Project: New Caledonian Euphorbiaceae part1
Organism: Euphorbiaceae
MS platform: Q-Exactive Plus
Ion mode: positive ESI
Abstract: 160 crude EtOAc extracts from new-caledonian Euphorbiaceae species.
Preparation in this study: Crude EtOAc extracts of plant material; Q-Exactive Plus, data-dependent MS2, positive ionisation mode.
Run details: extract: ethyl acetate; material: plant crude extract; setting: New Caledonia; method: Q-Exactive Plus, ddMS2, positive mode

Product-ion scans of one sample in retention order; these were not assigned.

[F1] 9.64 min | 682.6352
Dominant at m/z 60.0450.
Major at m/z 262.2524 280.2630.
Minor at m/z 57.0704 67.0547 69.0702 81.0704 83.0861 93.0702 95.0857 97.1014 105.0702 109.1013 121.1013 133.1009 298.2734.
Trace at m/z 55.0548 56.0501 71.0860 79.0547 81.0338 85.1016 86.0604 90.0553 91.0545 107.0858 119.0855 135.1169 137.0964 161.1321 245.2253 250.2524 263.2569 281.2649 311.2939.

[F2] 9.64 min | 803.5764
Dominant at m/z 803.5780.
Major at m/z 147.0416 290.1486.
Trace at m/z 289.1388 291.1533 452.3608 536.4183 537.2815.

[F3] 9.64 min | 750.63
Dominant at m/z 750.6310.
Trace at m/z 81.0704 104.9955 107.0862 185.1539 260.2390 353.2289 440.0164.

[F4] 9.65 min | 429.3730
Dominant at m/z 165.0910.
Minor at m/z 57.0706 71.0861 149.0960 163.1117 164.0831 177.0910 191.1066 205.1222.
Trace at m/z 69.0704 81.0703 85.1017 95.0859 109.1014 166.0943 175.1118 219.1381.

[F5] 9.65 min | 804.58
Dominant at m/z 147.0415 290.1487 804.5818.
Minor at m/z 148.0450 291.1527.
Trace at m/z 134.0340 270.1234 289.1410 452.3626 536.4194 537.2829 537.4259.

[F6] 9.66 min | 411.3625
Dominant at m/z 411.3622.
Major at m/z 69.0704 81.0704 83.0860 95.0859 135.1168 161.0960 175.1118.
Minor at m/z 57.0706 71.0861 85.1016 93.0702 97.0652 97.1014 107.0858 109.0649 109.1014 111.1169 121.1014 123.1171 147.0807 149.0959 149.1326 163.1118 163.1481 177.1634 275.2724.
Trace at m/z 55.0548 67.0548 83.0496 119.0858 133.1013 145.1013 147.1169 157.1013 189.1274.

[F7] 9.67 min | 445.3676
Dominant at m/z 57.0705 69.0704 137.0595 139.0753.
Major at m/z 55.0549 71.0863 81.0703 83.0862 95.0859 97.1016 109.1014 111.1170 121.1012 151.0755.
Minor at m/z 85.1018 93.0703 107.0858 123.1167 135.1167 149.1328 165.0912 167.0703 177.0919 193.1225 417.3734.
Trace at m/z 67.0545 71.0896 97.0649 109.0650 161.0959 163.1480 175.1112 179.1073 221.1553 307.2993 399.3604.

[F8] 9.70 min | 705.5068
Dominant at m/z 623.5024 645.4846.
Major at m/z 646.4891 661.5169 705.5018.
Minor at m/z 624.5037 662.5165.
Trace at m/z 81.0703 277.1399 357.2070 395.2187 438.3487 449.3037 623.4028.

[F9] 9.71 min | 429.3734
Dominant at m/z 165.0911.
Minor at m/z 57.0706 71.0862 163.1118 177.0911 191.1067 205.1225.
Trace at m/z 69.0705 81.0704 83.0861 85.1016 95.0860 109.1016 149.0962 164.0831 166.0942 175.1119 201.1279 219.1382.

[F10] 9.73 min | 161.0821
Dominant at m/z 120.0559 161.0824.
Major at m/z 121.0638.
Minor at m/z 64.0142 68.0502 79.0296 80.0375 93.0452 134.0715.
Trace at m/z 54.0346 64.0106 67.0298 81.0452 95.0610 96.0449 105.0703 107.0608 119.0608 119.0858 133.0635 133.1017 138.0660.

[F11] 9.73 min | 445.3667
Dominant at m/z 69.0705 139.0755.
Major at m/z 57.0707 71.0861 81.0705 83.0861 95.0860 97.1017.
Minor at m/z 55.0549 67.0548 85.1015 93.0703 107.0861 109.1017 111.1172 121.1014 123.1174 135.1169 149.1323 151.0751 165.0547 165.0910.
Trace at m/z 70.0742 83.0496 91.0580 111.0811 135.0804 137.0595 137.1329 147.1169 149.0964 163.1487 175.1109 177.0900 231.1382 255.2141.

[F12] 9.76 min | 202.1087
Dominant at m/z 161.0821.
Minor at m/z 120.0557 202.1087.
Trace at m/z 79.0294 93.0450 95.0609 119.0606 121.0637 162.0869 179.0921.

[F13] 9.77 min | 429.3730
Dominant at m/z 165.0909.
Minor at m/z 57.0706 71.0861 163.1116 164.0831 177.0909 191.1066 205.1224.
Trace at m/z 69.0704 81.0704 83.0861 85.1017 95.0859 109.1015 149.0959 166.0943 175.1116 201.1273 219.1379 311.2945.

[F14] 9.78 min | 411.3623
Dominant at m/z 83.0860.
Major at m/z 69.0705 97.0651 109.0650.
Minor at m/z 55.0549 57.0706 97.1015.
Trace at m/z 71.0861 81.0703 84.0892 95.0859 411.3609.

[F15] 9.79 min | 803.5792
Dominant at m/z 803.5796.
Minor at m/z 356.1601 452.3627 622.4567.
Trace at m/z 81.0704 93.0707 95.0862 166.0966 193.0836 204.1125 209.0792 227.0698 228.0753 241.0837 297.1465 328.1657 357.1642 369.1668 451.3557 453.3675 507.3821 537.2828 563.4448 623.4651 624.4709.

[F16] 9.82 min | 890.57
Dominant at m/z 504.2479 532.2427 533.2460 550.2530 551.2567 610.2740 611.2774.
Major at m/z 476.2136 503.2432 505.2521 516.2480 522.2643 523.2666 531.2384 549.2488 552.2607 560.2372 561.2404 592.2638 593.2670.
Minor at m/z 69.0705 293.1360 477.2184 478.2252 486.2388 487.2364 515.2420 517.2521 521.2584 534.2502 537.2416 559.2339 578.2466 594.2679 609.2717 612.2791.

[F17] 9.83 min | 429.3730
Dominant at m/z 165.0911.
Minor at m/z 57.0706 71.0862 163.1118 164.0834 177.0910 191.1068 205.1224.
Trace at m/z 69.0705 81.0705 85.1017 95.0860 109.1016 149.0960 166.0943 175.1116 219.1379 311.2948.

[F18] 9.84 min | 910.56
Dominant at m/z 581.2178.
Major at m/z 537.2277 538.2308 582.2214.
Minor at m/z 555.2377 556.2424 572.2388 587.2662 631.2537 632.2543.
Trace at m/z 235.0970 509.2305 511.2494 515.2415 533.2588 534.2584 539.2300 540.2163 541.2225 543.2743 544.2786 558.2231 569.2536 571.2316 573.2401 583.2247 588.2704 599.2275 613.2449 614.2499.

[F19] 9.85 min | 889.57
Dominant at m/z 504.2482 532.2426 550.2536 610.2739.
Major at m/z 476.2147 503.2441 516.2480 522.2628 531.2396 533.2462 549.2485 551.2582 559.2342 560.2373 592.2638 609.2702.
Minor at m/z 475.2112 477.2173 478.2293 485.2336 486.2399 505.2536 515.2440 518.2287 521.2588 523.2650 536.2390 542.2265 548.2400 561.2416 564.2679 577.2449 578.2476 591.2603 593.2668 611.2772.

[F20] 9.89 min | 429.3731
Dominant at m/z 165.0911.
Minor at m/z 57.0706 71.0862 95.0860 149.0961 163.1117 177.0911 191.1065 205.1223.
Trace at m/z 69.0704 81.0704 83.0860 85.1017 91.0577 97.1017 109.1014 123.1171 159.1167 164.0833 166.0938 175.1120 219.1375 311.2936.

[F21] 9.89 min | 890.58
Dominant at m/z 504.2485 532.2429 533.2460 550.2528 551.2571 610.2738 611.2772.
Major at m/z 476.2136 477.2198 503.2444 505.2523 516.2483 522.2624 523.2651 531.2399 549.2482 552.2616 560.2379 561.2402 592.2640 593.2667.
Minor at m/z 475.2085 478.2260 486.2386 487.2460 506.2473 515.2418 517.2514 521.2586 534.2511 536.2383 559.2330 591.2594 594.2692 609.2687 612.2822.

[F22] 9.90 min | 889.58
Dominant at m/z 504.2488 532.2434 550.2542 610.2750.
Major at m/z 503.2447 516.2485 522.2635 531.2404 549.2494 551.2586 559.2349 560.2382 591.2609 592.2645 609.2711 611.2776.
Minor at m/z 475.2104 476.2153 477.2216 478.2251 485.2345 486.2405 505.2553 515.2444 518.2294 521.2594 523.2657 533.2466 536.2399 537.2447 548.2418 561.2418 564.2698 578.2491 593.2675.
Trace at m/z 517.2466.

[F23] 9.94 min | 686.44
Dominant at m/z 685.4362 686.4398.

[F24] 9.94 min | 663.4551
Dominant at m/z 439.2037 495.2664.
Major at m/z 383.1411.
Minor at m/z 57.0707 440.2071 496.2697.
Trace at m/z 327.0775 384.1443 463.3545 551.3290.

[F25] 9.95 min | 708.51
Dominant at m/z 495.2661.
Major at m/z 439.2033 496.2695.
Minor at m/z 383.1404 440.2070 497.2728 551.3287.
Trace at m/z 57.0706 384.1438 441.2096 552.3321.

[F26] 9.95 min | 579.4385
Dominant at m/z 323.1978.
Major at m/z 579.4382.
Minor at m/z 324.2004.

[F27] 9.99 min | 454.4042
Dominant at m/z 454.4041.
Major at m/z 83.0860.
Minor at m/z 60.0451 69.0705 81.0704.
Trace at m/z 55.0549 57.0706 70.0657 71.0861 84.0892 95.0858 97.0653 97.1015 107.0859 109.0650 109.1013 121.1013 123.1167 133.1015 145.1012 147.1167 154.1586 187.0363 255.2110 308.8068 318.7918 336.8019 436.3946.

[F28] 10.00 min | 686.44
Dominant at m/z 686.4394.
Trace at m/z 66.0473 66.0503 69.0707 69.9590 81.0705 95.0862 109.1013 133.1011 144.9467 235.1318 336.3606 389.3850 398.4075 425.7866.

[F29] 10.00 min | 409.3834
Dominant at m/z 95.0860.
Major at m/z 81.0704 109.1015 121.1014 123.1170 137.1325 149.1325.
Minor at m/z 69.0705 83.0861 107.0859 111.1171 119.0858 133.1013 135.1169 147.1169 161.1323 163.1478 175.1482 177.1637 191.1796 203.1794 205.1952 217.1953 231.2109 257.2268 259.2424 271.2423 409.3839.
Trace at m/z 57.0706 67.0548 93.0703 96.0891 97.1015 189.1636 245.2264 285.2579.

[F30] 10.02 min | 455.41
Dominant at m/z 83.0861 455.4080.
Major at m/z 69.0705.
Minor at m/z 55.0550 57.0706 60.0451 70.0658 81.0704 97.1015.
Trace at m/z 71.0861 84.0893 95.0858 107.0860 109.1013 133.1013 147.1170 154.1592 159.1171 436.3941 437.3992.

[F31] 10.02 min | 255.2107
Dominant at m/z 255.2106.
Major at m/z 147.1168 159.1168 173.1324.
Minor at m/z 81.0704 95.0858 109.1015 133.1012 145.1010 161.1324 199.1484.
Trace at m/z 55.0548 64.0802 67.0548 83.0860 91.0547 93.0704 105.0701 107.0857 119.0855 121.1015 131.0857 135.1171 146.1048 148.1201 149.1325 160.1208 171.1169 174.1357 185.1327 187.1481 213.1635.

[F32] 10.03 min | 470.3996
Dominant at m/z 83.0860 452.3889 470.3982.
Major at m/z 69.0705.
Minor at m/z 55.0549 57.0706 58.0295 81.0704 97.1017 453.3914.
Trace at m/z 60.0449 71.0859 95.0858 121.1011 147.1166 159.1170 314.2474.

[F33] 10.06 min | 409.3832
Dominant at m/z 95.0859.
Major at m/z 81.0703 109.1014 121.1012 123.1169 137.1324.
Minor at m/z 69.0704 83.0859 93.0702 107.0858 111.1169 133.1013 135.1169 147.1167 149.1324 161.1324 163.1481 175.1481 177.1636 191.1798 203.1791 231.2109.
Trace at m/z 57.0704 67.0548 97.1014 105.0699 119.0855 189.1636 205.1949 217.1955 229.1947 257.2260 259.2423 271.2425 285.2577 409.3846.

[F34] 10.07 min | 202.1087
Dominant at m/z 161.0819.
Minor at m/z 120.0556.
Trace at m/z 79.0294 93.0450 121.0639 162.0863 179.0922 202.1100.

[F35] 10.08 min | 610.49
Dominant at m/z 165.0907.
Minor at m/z 111.0441 181.1219 217.1220.
Trace at m/z 57.0705 71.0861 135.1167 163.1115 166.0940 203.1064 205.1218 311.2941.

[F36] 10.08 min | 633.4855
Dominant at m/z 204.1117 633.4833.
Minor at m/z 147.0414 205.1147 367.1871.
Trace at m/z 93.0705 451.3551.

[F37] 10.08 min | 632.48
Dominant at m/z 204.1118.
Minor at m/z 147.0412 451.3531.
Trace at m/z 205.1161 367.1869 452.3571.

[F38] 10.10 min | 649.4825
Dominant at m/z 204.1116 468.3562 649.4765.
Major at m/z 383.1818.
Minor at m/z 450.3460 453.3358 469.3578.
Trace at m/z 81.0699 95.0856 147.0416 148.0490 153.0076 185.0560 186.0643 187.0360 255.2291 317.9140 340.7198 355.1865 454.3395 631.4617.

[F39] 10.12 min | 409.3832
Dominant at m/z 95.0858 109.1013.
Major at m/z 81.0703 121.1011 123.1168 135.1167 137.1324 149.1322.
Minor at m/z 67.0547 69.0705 83.0860 97.1013 107.0857 111.1168 119.0853 133.1011 147.1167 161.1323 163.1483 175.1474 177.1636 191.1785 203.1794 205.1955 217.1951 231.2108 257.2255 409.3816.
Trace at m/z 55.0549 57.0705 93.0702 187.1482 189.1636 243.2097 259.2416 271.2419.

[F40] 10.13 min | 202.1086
Dominant at m/z 161.0820.
Minor at m/z 120.0556 202.1106.
Trace at m/z 79.0295 93.0453 121.0640 134.0709 162.0878 179.0925.
